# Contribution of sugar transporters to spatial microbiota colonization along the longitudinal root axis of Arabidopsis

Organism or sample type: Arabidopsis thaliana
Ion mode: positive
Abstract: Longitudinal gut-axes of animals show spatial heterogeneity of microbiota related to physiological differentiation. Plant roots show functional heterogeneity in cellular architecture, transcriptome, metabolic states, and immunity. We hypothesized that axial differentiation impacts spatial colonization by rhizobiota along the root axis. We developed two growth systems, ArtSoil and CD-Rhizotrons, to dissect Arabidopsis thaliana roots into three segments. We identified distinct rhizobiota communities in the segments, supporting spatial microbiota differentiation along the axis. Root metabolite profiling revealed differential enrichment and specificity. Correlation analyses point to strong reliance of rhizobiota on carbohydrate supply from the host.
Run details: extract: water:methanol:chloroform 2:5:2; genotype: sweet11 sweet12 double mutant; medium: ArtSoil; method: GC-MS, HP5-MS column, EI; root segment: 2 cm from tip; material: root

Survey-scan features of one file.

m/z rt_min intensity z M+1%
243.1 22.76 3.3e3 - -
206.0 22.82 2.0e3 - -
299.0 22.87 5.4e3 1 32
266.0 22.87 3.4e3 - -
477.0 22.87 2.1e3 1 48
235.0 22.87 2.0e3 - -
205.0 22.88 7.8e3 - -
489.1 22.88 4.2e3 - -
353.1 22.88 3.8e3 - -
326.0 22.88 3.4e3 - -
490.1 22.88 2.2e3 - -
354.1 22.88 2.2e3 - -
563.1 22.88 2.1e3 1 34
415.1 22.88 1.6e4 1 39
401.0 22.88 1.5e4 1 34
505.1 22.88 1.5e4 1 40
327.0 22.88 1.4e4 1 36
279.1 22.88 8.7e3 - -
325.0 22.88 8.7e3 - -
339.0 22.88 6.8e3 1 38
399.0 22.88 5.8e3 - -
145.1 22.88 5.8e3 - -
417.0 22.88 5.6e3 1 32
206.1 22.88 5.2e3 - -
280.1 22.88 4.7e3 - -
461.0 22.88 4.7e3 1 39
475.0 22.88 4.6e3 1 49
251.0 22.88 3.2e3 - -
459.0 22.88 2.9e3 1 41
400.0 22.88 2.9e3 - -
211.0 22.88 2.4e3 1 23
535.0 22.88 2.3e3 1 55
579.2 22.88 2.0e3 1 45
491.1 22.88 1.9e3 1 37
265.0 22.88 9.9e3 - -
403.0 22.88 5.3e3 1 29
329.0 22.88 4.4e3 1 27
577.2 22.88 4.2e3 1 49
413.1 22.88 3.9e3 - -
285.0 22.88 2.6e3 - -
